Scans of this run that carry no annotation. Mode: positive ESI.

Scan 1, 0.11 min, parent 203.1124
strong (>30%): 82.9955 101.0038 101.9471 143.0478
medium (5-30%): 60.0472 102.0876 142.9708 143.0107 161.0864 161.9610
weak (<5%): 102.9484 128.9457 143.0193 161.9993

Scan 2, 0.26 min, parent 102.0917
strong (>30%): 60.0446 102.0880
medium (5-30%): 60.0808

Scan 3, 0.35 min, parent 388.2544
strong (>30%): 371.2249 388.2503
medium (5-30%): 89.0607 133.0852 177.1116 207.9847
weak (<5%): 192.0130 221.1369 289.9957 327.1999

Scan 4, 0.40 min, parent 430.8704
strong (>30%): 136.9401 234.9178 332.8946
medium (5-30%): 430.8686

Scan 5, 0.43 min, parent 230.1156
strong (>30%): 67.0539 107.0882 195.1400 212.1342 212.1991 213.0953 213.1241 213.1445 213.1602
medium (5-30%): 93.0910 109.1056 121.1021 135.1212 137.0937 167.1425 170.1162

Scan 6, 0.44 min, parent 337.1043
strong (>30%): 176.8745 337.1028
medium (5-30%): 96.9246 112.8959 136.9760 138.9326 138.9388 140.9390 178.8706 194.9220 238.9118 254.8617 255.0927 292.8867 320.1778

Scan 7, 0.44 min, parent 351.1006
strong (>30%): 351.1020
medium (5-30%): 136.9463
weak (<5%): 94.9282 160.9038 176.8774 268.8322 269.1135

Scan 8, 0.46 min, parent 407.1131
strong (>30%): 390.1895
medium (5-30%): 105.0695 106.0728 112.8947 122.0722 136.9397 136.9765 147.0597 176.8765 269.1205 270.1361 308.8552 309.1669 325.1418 346.9359 347.0724 362.9828 389.1718
weak (<5%): 112.9116 160.9002 204.9123 308.9312

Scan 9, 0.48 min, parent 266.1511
strong (>30%): 266.1474
medium (5-30%): 111.0586 123.0190 129.0717 231.1502 249.1580
weak (<5%): 59.0464 89.0250 91.0527 161.0593 249.1313

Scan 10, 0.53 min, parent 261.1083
strong (>30%): 98.9761 160.0377 201.0607 226.1332
medium (5-30%): 71.9535 99.9783 114.0664 139.9990 140.9601 140.9994 141.0413 158.9970 159.0345 201.0186

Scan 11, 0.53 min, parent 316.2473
strong (>30%): 316.2453
medium (5-30%): 85.0308 144.0984 257.1781 257.2463 281.2185 281.2363 299.1356 299.2088
weak (<5%): 57.0715 81.0705 100.1170 130.0906 147.0829 163.1424 197.9140 213.1232 256.9572 257.1925 263.2064 299.2552

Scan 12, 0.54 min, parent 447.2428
strong (>30%): 447.2478
medium (5-30%): 59.0617 133.0654 387.1646 388.1775
weak (<5%): 60.0690 60.0804 105.0709 324.9283 412.1911 430.1957

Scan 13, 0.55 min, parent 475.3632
strong (>30%): 376.2584 475.3650
medium (5-30%): 88.1131 100.1120
weak (<5%): 292.1974 293.1890 302.1854 375.0764

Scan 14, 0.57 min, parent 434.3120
strong (>30%): 417.2176 434.3130
medium (5-30%): 59.0637 119.0856 120.0891 121.0953 135.0793 136.0851
weak (<5%): 107.0855 137.0876 281.1423 282.1439 283.1502 376.2614 389.1848 404.1610 416.2155

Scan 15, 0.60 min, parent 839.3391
strong (>30%): 425.1345 453.1659
medium (5-30%): 463.3624 464.3664 839.3380

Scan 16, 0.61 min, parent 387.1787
strong (>30%): 105.0710 387.1830
medium (5-30%): 121.0645 175.0150 331.1316
weak (<5%): 69.0354 77.0406 79.0556 93.0718 103.0535 119.0496 147.0662 267.1243 275.0699 281.1035 369.1707

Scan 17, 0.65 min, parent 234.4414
strong (>30%): 86.0980 217.1083
medium (5-30%): 58.0715 101.0584 113.9486 155.0681 173.0807 199.0972 199.1699 217.1422
weak (<5%): 83.0485 111.0441 111.0515 129.0584

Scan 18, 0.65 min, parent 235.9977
strong (>30%): 86.0979 87.1008
medium (5-30%): 58.0676
weak (<5%): 59.0704

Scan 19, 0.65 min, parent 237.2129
strong (>30%): 86.0975 87.1010
medium (5-30%): 58.0673 88.1040
weak (<5%): 59.0698

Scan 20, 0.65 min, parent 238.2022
strong (>30%): 86.0968 87.1012 88.1038
medium (5-30%): 58.0675 84.0838 89.1070 151.0662 154.0998 165.0922 196.1290 221.1449 221.1600
weak (<5%): 59.0743 99.9816 112.0503 137.0345 179.0835 196.1438

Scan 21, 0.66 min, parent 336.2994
strong (>30%): 235.1796
medium (5-30%): 86.0972 102.1283
weak (<5%): 336.3024

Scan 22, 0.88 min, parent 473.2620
strong (>30%): 473.2615
medium (5-30%): 59.0631 331.1313 352.8759 387.1936
weak (<5%): 59.0739 161.1531 175.0162 275.0716 391.1809

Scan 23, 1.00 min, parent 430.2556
strong (>30%): 88.1130
medium (5-30%): 307.9373 333.2944
weak (<5%): 102.1265 384.3574

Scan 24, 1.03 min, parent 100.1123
strong (>30%): 55.0578 83.0869 100.1145
weak (<5%): 53.0560 58.0713

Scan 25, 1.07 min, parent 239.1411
strong (>30%): 105.0344 119.0835 127.0465 163.0782 197.0919
medium (5-30%): 59.0511 77.0402 84.0472 84.0821 102.0905 152.0706 154.0823 155.0424 165.0581 180.9725 197.1264 197.1403
weak (<5%): 85.0380 85.0549 154.0972 170.0741

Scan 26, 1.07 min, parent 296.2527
strong (>30%): 149.0225 296.2543
medium (5-30%): 166.0080 184.0165 205.0860 240.0846 279.1555 279.1875
weak (<5%): 57.0721 170.0584 223.0998 254.1547 279.2412

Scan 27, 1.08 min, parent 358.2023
strong (>30%): 256.9636 341.0904
medium (5-30%): 91.0584 165.0708 257.0034 341.1408 358.2076
weak (<5%): 98.9737 98.9836 196.9145 215.0314 227.0861 229.0465 341.1164

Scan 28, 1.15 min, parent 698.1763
strong (>30%): 638.1545 698.1775
medium (5-30%): 521.1398 594.1610
weak (<5%): 656.1530

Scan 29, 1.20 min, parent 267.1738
strong (>30%): 98.9853
medium (5-30%): 80.9718 114.0302 153.0684 155.0412 155.0466 156.0822 166.0021 197.0925 208.1093 211.1067 225.1131 249.2294 267.1727
weak (<5%): 57.0700 197.1272 207.0903 208.0690

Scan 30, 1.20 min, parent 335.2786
strong (>30%): 149.0215 335.2747
medium (5-30%): 112.9266 133.0849 175.1116 256.9667 256.9750 293.1630 317.0119
weak (<5%): 57.0716 71.0875 84.0828 85.1003 89.0598 177.1064 214.9545

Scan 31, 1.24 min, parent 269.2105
strong (>30%): 123.0813 149.0167 168.1075 221.0995 227.1335 227.1531 233.2260 252.1919
medium (5-30%): 69.0880

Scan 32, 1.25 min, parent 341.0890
strong (>30%): 341.0903
medium (5-30%): 141.0884 251.0512 265.0562 296.9605
weak (<5%): 165.0626 196.9412 215.0251

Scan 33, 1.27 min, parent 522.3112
strong (>30%): 319.1890 463.2246 463.2507 522.3076
medium (5-30%): 104.1069 182.9946 184.0692 184.0797 185.0689 186.0760
weak (<5%): 98.9717 98.9794

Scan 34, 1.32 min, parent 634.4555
strong (>30%): 617.1788 617.4185
medium (5-30%): 133.0843 209.1169 247.2093 291.2308 491.2794 499.1546 572.1842 616.1703
weak (<5%): 165.0911 177.1100 177.1154 255.1518 265.1642 317.2439 335.2650 498.1411 558.1543 617.4608

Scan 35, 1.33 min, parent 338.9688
strong (>30%): 256.9644 279.0546 338.9680
medium (5-30%): 98.9803 114.9605 156.9279 158.9924 173.0046 174.9365 218.9228 219.0147 219.0607 256.1347 278.9524
weak (<5%): 218.9458 236.9346

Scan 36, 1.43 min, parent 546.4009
strong (>30%): 529.3703 546.3968
medium (5-30%): 184.0714 291.2318 403.2251 426.1548
weak (<5%): 89.0593 133.0844 165.0910 177.1095 184.0892 221.1391 247.2070 265.1551 403.2428 425.1531 442.1996 486.1978 503.1898 528.3324 529.2314 529.2600

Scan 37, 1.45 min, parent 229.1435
strong (>30%): 91.0544 101.0684 168.9879 169.0779
medium (5-30%): 54.9424

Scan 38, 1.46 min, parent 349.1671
strong (>30%): 349.1662
medium (5-30%): 267.1602 296.9362 314.9203 332.0135
weak (<5%): 98.9751 267.1805

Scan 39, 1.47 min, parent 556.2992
strong (>30%): 415.2810 556.2958
medium (5-30%): 371.2270 415.3105 538.0959
weak (<5%): 133.0859 356.2791 496.1204 539.4113

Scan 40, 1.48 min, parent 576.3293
strong (>30%): 576.3301
medium (5-30%): 88.1136 390.2664 479.3929 496.4316 516.1429
weak (<5%): 455.9290 456.1249

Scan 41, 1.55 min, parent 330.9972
strong (>30%): 98.9845 174.9925 176.9857 252.9973 314.1461 331.0010
medium (5-30%): 91.0578 92.0583 123.0335 149.0219 150.0222 205.0850 206.0846 254.9973
weak (<5%): 80.9754 149.0363 169.9073 210.9813 314.1757

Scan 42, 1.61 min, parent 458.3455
strong (>30%): 441.3200 458.3499
medium (5-30%): 121.0658 165.0891 247.1990 291.2348 315.1801 354.0006 361.3196
weak (<5%): 83.0878 88.1102 133.0826 209.1197 227.1486 275.9084 295.9323 300.2235 375.9277 423.3411

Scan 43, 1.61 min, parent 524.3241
strong (>30%): 465.2516 524.3226
medium (5-30%): 182.9962 184.0720 321.2065
weak (<5%): 98.9773 200.0581 363.2233 405.2268 421.2542 464.2798

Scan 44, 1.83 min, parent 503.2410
strong (>30%): 105.0698 119.0863 262.9848 322.9566 338.9574 354.9651 383.1739 420.9708 441.1626 444.2481 444.2632 459.1709
medium (5-30%): 195.1149 256.9667 310.9320 355.1411 382.9216 383.0901 383.2006 406.3626 427.1902 443.1922

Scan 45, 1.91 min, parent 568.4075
strong (>30%): 510.3532
medium (5-30%): 184.0723 492.3421 568.4061
weak (<5%): 104.1074

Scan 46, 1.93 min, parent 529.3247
strong (>30%): 529.3267
medium (5-30%): 104.1063 492.3398 499.7960
weak (<5%): 86.0990 162.9468 162.9562 184.0662 192.9534 236.9871 240.1018 309.2083 316.9495 327.2951 346.9671 433.2065 433.2645 445.1866 445.2081 473.1231 477.8149 492.2733

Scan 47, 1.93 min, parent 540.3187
strong (>30%): 540.3193
medium (5-30%): 104.1086 162.9414 262.0841 473.2552 523.4619 532.3522
weak (<5%): 206.0595

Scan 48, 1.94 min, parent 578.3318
strong (>30%): 88.1105 393.0876 529.3182 548.2950
medium (5-30%): 104.1076 162.9684 496.7508 496.7697 548.3052 548.3208

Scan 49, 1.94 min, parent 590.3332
strong (>30%): 435.1664 532.3296 590.3375
medium (5-30%): 228.9996 379.1039 457.0824 473.2652 491.2285 532.3478
weak (<5%): 100.1093 165.0271

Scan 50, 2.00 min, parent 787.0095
strong (>30%): 532.3350
medium (5-30%): 473.2628 533.3372 787.0122
weak (<5%): 104.1064 474.2643 684.1808 727.2094 727.2849

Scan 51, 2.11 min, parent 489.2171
strong (>30%): 321.0263 377.0912 433.1521 489.2151
medium (5-30%): 147.0194 347.0782 377.1195 384.9442
weak (<5%): 117.0089 241.0570 244.9994 321.0476 368.8381 368.8693 472.3386

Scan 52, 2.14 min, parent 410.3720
strong (>30%): 410.3708
medium (5-30%): 59.0629 327.1882
weak (<5%): 84.0865 101.0657 115.0725 151.0903 223.1438

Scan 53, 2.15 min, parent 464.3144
strong (>30%): 464.3084
medium (5-30%): 292.3015 310.3106 390.2785 446.2917 446.3114 447.1117
weak (<5%): 88.1114 223.0621 224.0576 281.0428 282.0517 283.9084 341.0154 343.0032 343.0208 343.9160 390.2577 404.2085 431.0761 431.0967 447.1225

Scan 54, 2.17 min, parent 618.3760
strong (>30%): 618.3744
medium (5-30%): 88.1131 559.1613
weak (<5%): 454.2198 498.1552 499.1552 531.2452 557.1426 558.1821 600.1830 616.2257

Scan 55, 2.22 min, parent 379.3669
strong (>30%): 100.1129 214.9532 250.0868 379.3705
medium (5-30%): 83.0861 232.0754 256.9961 258.9596 269.2252 280.0966 287.2331 296.1600 319.2143 361.2225 361.2739
weak (<5%): 55.0570 127.0852 133.0981 143.0904 203.1722 296.1754 361.2418

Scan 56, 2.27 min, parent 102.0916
strong (>30%): 60.0476 102.0931
medium (5-30%): 60.0842

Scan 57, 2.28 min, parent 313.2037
strong (>30%): 91.0545 149.0225 295.1913
medium (5-30%): 205.0852 295.2090 313.2042
weak (<5%): 121.0291

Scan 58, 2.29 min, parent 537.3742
strong (>30%): 528.8506 528.8705
medium (5-30%): 85.1047 125.0012 133.0817 133.0956 147.0631 151.0223 169.0198 281.0498 282.0457 377.0887 433.1912 450.2721 477.2560 520.1274 521.2286 529.3450 529.3596 537.3799
weak (<5%): 89.0573 520.3302

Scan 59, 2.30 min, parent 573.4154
strong (>30%): 453.1816 573.4167
medium (5-30%): 411.1573 513.2423
weak (<5%): 384.1419

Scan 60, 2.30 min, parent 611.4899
strong (>30%): 295.1925 551.4357
medium (5-30%): 313.2059 355.2137 551.4778
weak (<5%): 104.1082 313.1947 570.3689

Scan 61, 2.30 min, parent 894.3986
strong (>30%): 638.1508
medium (5-30%): 594.1649
weak (<5%): 498.1456 521.1329 550.1744 656.1651 891.5322

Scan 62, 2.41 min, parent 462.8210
strong (>30%): 446.1073 462.8227
medium (5-30%): 89.0640 124.9999 133.0877 148.0750 213.0461 257.0867 341.0122 347.1358 384.2317 389.1471 445.1313 446.1428 454.2996 454.3171
weak (<5%): 71.0866 342.0164

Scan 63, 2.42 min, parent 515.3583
strong (>30%): 506.8488 515.3660
medium (5-30%): 89.0594 124.9974 428.2600 498.3357
weak (<5%): 133.0840 151.0148 169.0285 185.1885 229.2299 273.2491 301.0987 331.1974 345.1322 375.2228 389.1461 407.1679 433.1710 433.1927 477.2213 507.3599

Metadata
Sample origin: Homo sapiens
Study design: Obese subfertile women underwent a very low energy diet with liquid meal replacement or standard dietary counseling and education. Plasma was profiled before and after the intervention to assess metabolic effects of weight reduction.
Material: plasma
Dataset: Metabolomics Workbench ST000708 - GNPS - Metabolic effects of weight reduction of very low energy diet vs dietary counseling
